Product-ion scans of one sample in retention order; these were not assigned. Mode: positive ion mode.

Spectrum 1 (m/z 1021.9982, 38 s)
324.105	41
369.121	219
433.258	41
660.689	154
882.183	41
943.977	999
944.997	536

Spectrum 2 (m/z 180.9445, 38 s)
101.003	999
102.008	533
103.001	400
113.964	522
130.925	133

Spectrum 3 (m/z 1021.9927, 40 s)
232.933	354
326.873	80
328.104	44
399.095	221
413.169	292
503.012	292
626.483	195
626.752	177
648.756	318
663.827	150
680.432	195
707.627	177
835.880	159
839.301	416
930.622	195
942.982	159
943.982	999
944.999	310
945.086	230
946.004	256

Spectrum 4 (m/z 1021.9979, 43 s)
189.047	475
368.181	271
382.933	320
442.837	407
519.481	378
584.032	330
635.884	369
666.718	446
690.756	388
706.665	281
712.236	466
739.995	262
740.868	262
742.867	378
757.684	262
801.554	446
838.783	398
870.322	340
943.999	999
944.096	437
944.997	699
946.011	281

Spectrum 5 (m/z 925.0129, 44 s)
175.987	35
321.935	44
451.948	35
453.945	30
545.949	35
565.967	40
566.947	42
677.972	70
789.996	109
790.972	43
922.010	999
923.015	183

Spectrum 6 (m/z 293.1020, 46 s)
97.952	343
140.108	490
146.910	353
154.999	548
160.133	999
168.929	343
197.049	284
224.926	255
291.176	450

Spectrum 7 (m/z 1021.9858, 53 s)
132.990	406
424.945	538
481.889	362
523.843	285
595.935	220
652.727	329
664.049	209
746.708	220
758.732	329
762.860	318
776.593	472
803.083	318
820.617	285
820.856	285
821.027	307
846.138	472
889.665	527
943.724	329
943.999	999
944.586	252
944.988	154
947.065	209

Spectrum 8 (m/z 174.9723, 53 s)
107.101	220
136.920	739
138.954	999
156.958	659
174.969	659

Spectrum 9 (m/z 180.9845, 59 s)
101.002	999
122.449	294
123.896	356

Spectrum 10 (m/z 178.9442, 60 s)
98.949	406
100.079	461
101.003	999
102.999	582
122.954	494

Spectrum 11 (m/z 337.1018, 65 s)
121.103	344
165.020	216
198.967	328
227.906	272
261.203	80
279.151	272
299.863	999

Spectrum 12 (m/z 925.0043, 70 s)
155.004	39
185.951	37
236.957	37
238.968	39
250.905	34
286.289	34
341.934	62
453.950	56
454.945	44
563.965	59
565.021	39
565.961	41
565.975	46
655.980	39
657.971	54
677.988	118
678.974	65
705.914	39
789.988	99
790.991	56
922.009	999
923.015	346

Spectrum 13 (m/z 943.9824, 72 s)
247.874	49
267.946	475
504.759	340
543.659	281
635.668	126
695.319	310
697.715	388
718.656	242
736.852	291
833.557	378
910.244	320
943.979	999

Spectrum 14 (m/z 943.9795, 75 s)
429.420	109
468.806	271
574.862	217
656.745	326
709.154	521
717.100	369
722.348	174
750.628	402
885.715	261
943.990	999

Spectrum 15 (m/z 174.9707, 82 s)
116.977	309
138.937	381
148.558	51
156.962	999

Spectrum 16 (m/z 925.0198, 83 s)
100.999	36
127.075	40
185.940	37
236.960	36
321.939	59
384.766	36
402.946	36
412.927	40
432.122	37
453.717	36
453.925	36
565.953	116
603.621	42
641.765	39
677.972	133
739.140	37
768.345	36
789.995	204
830.882	37
899.600	40
922.008	999
923.009	195

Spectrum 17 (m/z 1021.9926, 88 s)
101.001	311
101.869	208
132.990	331
349.836	221
387.743	65
452.997	169
474.811	91
600.403	337
633.037	221
654.747	208
659.758	182
718.684	156
819.129	149
823.716	246
915.591	175
944.005	999
944.158	175
944.720	130
944.837	214
944.977	649
945.999	195
948.413	84

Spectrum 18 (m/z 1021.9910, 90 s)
504.755	256
557.826	208
589.775	91
600.759	278
669.693	64
785.626	198
797.784	155
834.772	150
858.007	230
943.994	999
944.085	118
945.045	171
945.767	69
946.514	128
1001.946	310

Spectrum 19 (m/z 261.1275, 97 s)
128.926	999
162.968	792
198.936	716
201.011	641
219.930	754

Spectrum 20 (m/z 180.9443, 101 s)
97.970	999
137.958	384

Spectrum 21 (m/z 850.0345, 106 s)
126.023	177
296.975	635
348.984	448
449.956	302
553.817	135
556.783	239
580.814	375
642.259	73
642.728	364
668.797	135
711.647	260
808.000	999
809.006	780

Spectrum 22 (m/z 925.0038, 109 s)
247.010	40
250.914	42
291.934	33
317.673	34
319.936	38
321.930	53
350.964	55
362.929	33
431.228	39
452.014	39
565.964	94
566.901	39
566.957	85
608.108	34
657.969	39
677.975	135
769.982	39
789.992	144
809.026	38
922.010	999
922.165	39
923.013	282

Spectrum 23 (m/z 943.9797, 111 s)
502.910	622
531.766	792
660.796	188
724.902	999
784.703	94
876.440	94
941.780	433

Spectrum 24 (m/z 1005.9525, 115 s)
414.368	320
431.696	40
562.919	40
648.295	192
682.274	40
747.888	336
802.732	96
871.638	416
913.586	224
943.637	336
943.951	192
944.006	999
945.014	264

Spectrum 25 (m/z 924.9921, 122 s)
127.993	45
167.997	41
206.992	43
319.933	62
321.929	64
333.782	48
411.824	41
413.943	41
433.948	41
436.943	38
462.989	40
545.947	61
547.016	40
565.955	92
677.973	196
789.983	231
796.812	45
904.639	48
917.013	39
921.867	39
922.011	999
923.014	336

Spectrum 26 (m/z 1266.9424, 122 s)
101.903	999
126.046	250
691.259	824
821.780	599
907.467	774
911.777	724
982.636	674
1016.615	125
1017.732	599
1052.575	125

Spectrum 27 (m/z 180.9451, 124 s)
101.949	999
112.957	979
151.069	100

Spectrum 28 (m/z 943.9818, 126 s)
107.964	961
132.990	584
215.082	377
229.930	94
348.296	396
507.504	810
507.997	772
508.069	320
655.781	999
694.900	509
828.617	358
828.978	678
829.959	188
929.233	358
931.206	358

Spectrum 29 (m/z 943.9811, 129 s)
274.111	41
340.955	360
348.976	287
424.477	426
630.715	246
708.667	295
755.736	156
943.990	999

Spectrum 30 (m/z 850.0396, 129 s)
347.301	244
349.992	425
388.884	330
394.845	489
492.935	340
526.680	287
530.863	234
544.068	117
558.696	181
564.001	489
602.927	191
655.981	308
668.709	223
669.873	223
675.984	404
677.119	138
677.689	319
696.501	149
732.004	457
757.553	213
808.019	999
809.038	351

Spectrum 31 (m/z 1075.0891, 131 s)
131.167	54
154.099	999
156.101	500
157.035	174
158.109	239
160.160	130
466.258	348
513.783	109
581.855	326
677.995	195
836.198	152
839.481	293
918.580	206
921.998	358
945.008	293
948.664	195
964.329	195
1032.906	434

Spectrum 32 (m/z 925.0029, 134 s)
95.010	61
247.935	53
299.959	57
317.946	51
321.921	49
333.022	53
400.473	52
453.939	79
453.968	51
456.889	61
525.961	61
564.956	52
565.966	103
677.974	235
789.992	280
791.000	141
817.648	54
877.388	52
888.364	52
920.179	51
922.013	999
923.014	587

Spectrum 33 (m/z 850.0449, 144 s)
471.956	372
498.816	284
543.971	245
560.795	245
591.806	294
626.767	186
655.964	304
679.039	49
719.964	245
807.944	333
807.991	999
808.064	215
809.024	245

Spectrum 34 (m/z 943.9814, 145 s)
219.130	34
392.894	194
458.772	275
479.798	188
564.809	282
672.987	181
718.032	275
734.871	241
737.847	148
789.686	335
789.983	161
799.172	34
943.971	818
943.994	999

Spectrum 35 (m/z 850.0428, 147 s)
445.858	436
474.928	420
501.978	166
543.743	285
568.927	333
584.682	278
601.193	507
614.772	278
633.761	71
673.029	166
675.996	270
700.968	317
807.983	999
808.028	222
808.116	79
810.012	373
817.541	293

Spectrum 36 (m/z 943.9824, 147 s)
252.777	185
489.996	608
507.459	350
522.886	268
555.675	391
625.706	412
641.820	371
727.627	360
805.379	113
845.576	299
847.070	175
902.018	196
943.984	999

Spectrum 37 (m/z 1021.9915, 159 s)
107.966	106
209.068	327
228.129	413
228.766	86
266.164	250
545.755	375
558.781	259
655.761	279
658.210	154
679.768	125
695.745	240
706.739	317
795.845	336
840.762	259
885.034	192
928.609	307
942.886	375
943.986	999
944.973	471
945.022	250

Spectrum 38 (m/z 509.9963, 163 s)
304.704	999
321.213	833
406.029	547
436.149	642
500.837	642

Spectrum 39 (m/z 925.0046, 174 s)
153.987	41
167.950	39
197.086	49
229.925	38
247.930	58
279.178	38
454.920	45
523.963	41
543.961	58
545.979	43
564.001	41
565.945	44
657.953	42
660.853	38
676.985	38
677.975	105
679.001	48
789.977	155
921.596	38
922.008	999
923.009	477
923.177	38

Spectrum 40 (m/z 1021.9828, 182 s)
154.091	398
293.095	333
492.599	183
594.885	290
664.049	311
670.929	354
672.709	279
735.057	54
736.858	387
742.222	526
764.851	269
800.839	269
823.732	236
889.955	376
897.207	301
908.582	226
940.479	279
943.972	473
944.982	999
946.017	258

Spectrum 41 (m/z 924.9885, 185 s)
161.832	34
227.933	33
246.922	54
271.949	37
321.935	75
565.969	84
636.622	33
657.965	30
677.503	31
677.977	82
678.998	38
721.173	32
789.992	126
790.058	42
790.995	41
850.799	37
922.012	999
923.018	270

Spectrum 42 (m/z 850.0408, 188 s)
175.992	336
245.935	357
293.098	214
306.089	316
429.858	357
431.167	571
431.932	326
455.046	347
493.369	224
496.087	102
502.830	214
505.807	347
516.824	326
568.847	408
590.022	306
658.772	550
675.976	510
707.640	255
737.756	398
789.984	184
808.003	999
810.047	235

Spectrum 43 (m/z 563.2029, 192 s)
185.861	48
187.016	58
216.163	46
237.077	65
248.247	56
260.130	58
261.242	58
263.902	49
265.300	46
289.718	49
292.901	62
293.102	999
294.104	202
294.142	71
295.098	107
295.143	46
309.062	101
311.109	77
347.402	56
418.202	85
450.860	52
466.460	58

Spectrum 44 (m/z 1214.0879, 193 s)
104.127	75
132.985	116
162.103	110
179.870	122
190.066	107
252.075	105
274.696	87
293.103	999
294.104	168
295.108	136
401.928	93
431.716	96
615.389	151
680.121	113
738.080	105
764.834	96
862.940	75
907.809	87
958.830	78
999.094	142
1099.054	75
1122.597	122

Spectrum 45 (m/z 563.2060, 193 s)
120.996	123
148.948	183
178.958	123
184.045	156
192.858	103
193.041	110
203.036	106
228.068	159
228.974	143
243.944	136
258.943	146
290.097	159
293.002	116
293.101	999
294.102	129
295.104	96
296.111	106
296.728	116
309.076	169
347.821	136
408.860	113
499.163	146

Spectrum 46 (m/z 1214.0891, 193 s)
169.815	58
226.113	208
265.842	154
291.108	118
292.165	150
293.099	999
293.275	54
294.098	381
311.193	58
314.269	77
406.421	154
623.885	102
654.100	61
702.037	80
732.773	83
810.821	150
883.749	93
911.614	109
943.985	102
980.789	96
985.157	80
1197.436	96

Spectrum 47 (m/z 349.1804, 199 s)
164.104	749
183.977	954
193.846	886
208.018	658
234.958	931
236.908	704
266.287	658
273.928	591
338.138	727
346.160	318
347.160	999

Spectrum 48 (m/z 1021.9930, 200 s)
292.243	345
417.038	274
456.030	133
460.329	168
475.400	530
527.945	274
541.717	150
668.824	398
760.706	327
786.697	283
825.847	221
832.776	477
858.677	265
874.973	239
876.981	283
909.926	150
923.116	221
929.088	124
943.979	999
944.371	177
944.958	274
946.213	106

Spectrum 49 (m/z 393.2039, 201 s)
143.984	189
149.016	999
180.980	364
186.924	418
193.060	229
220.131	796
228.917	418
270.058	418
273.945	148
275.135	310
319.826	284
327.222	513
377.198	378

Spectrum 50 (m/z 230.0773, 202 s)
113.983	589
117.055	589
130.977	678
133.068	910
146.118	749
157.022	999
158.928	696
160.080	767
195.087	678
195.916	820
201.056	999
203.942	500

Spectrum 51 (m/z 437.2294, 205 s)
134.064	593
190.942	562
256.859	593
272.852	578
277.736	500
280.279	406
283.042	624
283.313	702
302.069	219
302.855	655
302.955	468
309.234	125
325.048	765
326.934	593
332.863	515
349.389	858
352.398	874
363.783	578
373.912	999

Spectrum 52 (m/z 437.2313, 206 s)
100.007	95
112.895	127
137.844	67
202.048	113
225.963	102
274.053	155
277.892	183
299.053	130
308.338	232
309.146	162
315.891	141
319.951	183
326.837	109
332.874	172
351.251	113
370.901	120
419.224	141
437.234	999

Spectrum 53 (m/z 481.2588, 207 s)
135.177	50
200.963	172
212.941	145
242.975	191
246.044	69
264.993	153
278.888	100
315.050	103
323.234	153
397.364	122
402.071	100
431.170	103
451.384	195
481.264	999

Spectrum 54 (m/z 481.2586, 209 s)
132.987	196
155.852	33
159.034	281
174.095	274
177.807	340
178.004	248
185.818	353
222.076	287
261.113	248
272.024	189
272.905	229
272.934	313
273.076	294
335.045	229
343.812	170
348.155	183
378.878	255
474.750	111
476.234	72
479.432	98
481.262	999

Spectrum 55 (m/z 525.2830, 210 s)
227.039	90
265.090	124
328.224	147
328.790	113
372.815	64
377.941	143
381.909	72
385.371	106
388.896	136
399.883	106
421.967	147
439.914	128
443.159	106
452.463	87
452.552	45
460.141	124
460.820	124
467.187	128
497.062	19
525.291	999

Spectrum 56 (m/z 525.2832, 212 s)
110.136	233
129.060	370
239.027	293
245.080	258
248.034	388
256.885	439
283.813	233
288.881	344
339.200	474
354.347	336
374.837	353
390.114	293
430.386	388
473.775	129
487.361	388
523.278	276
525.289	999

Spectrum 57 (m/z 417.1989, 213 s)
151.922	430
162.058	430
162.092	420
186.073	490
193.774	519
212.117	440
217.960	420
229.158	509
239.128	440
240.126	549
241.000	490
245.140	420
250.119	430
253.125	410
253.141	470
254.142	450
325.198	529
341.181	999
358.167	420
367.167	629
385.182	539
399.193	979

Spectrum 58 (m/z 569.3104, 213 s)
179.121	876
226.952	754
228.132	999
230.123	774
252.905	102
264.941	672
371.215	918
372.067	856
401.197	897
413.085	713
420.207	102
434.973	774
445.933	632
523.819	285
543.084	999
558.799	306

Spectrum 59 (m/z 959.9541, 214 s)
137.095	365
156.950	473
239.094	526
251.118	430
252.056	569
337.052	387
401.219	999
402.211	333
403.202	408
459.655	494
479.746	451
483.143	505
502.749	365
504.133	322
517.221	376
629.061	354
647.231	311
766.966	354
778.196	451
826.179	333
852.320	322
861.327	322

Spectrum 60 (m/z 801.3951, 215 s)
162.101	330
172.800	483
174.087	423
175.101	449
181.052	313
208.852	313
214.930	381
222.958	296
226.107	305
251.765	279
252.065	347
252.989	381
351.005	440
394.687	288
401.207	999
402.217	728
403.218	491
424.206	271
427.908	271
522.877	356
533.994	449
574.891	390

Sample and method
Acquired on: maXis
Run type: standard
Method: Bruker maXis qTOF, positive ESI, C18 reversed phase LC-MS/MS
Project: NIH Natural Products Library
Accession: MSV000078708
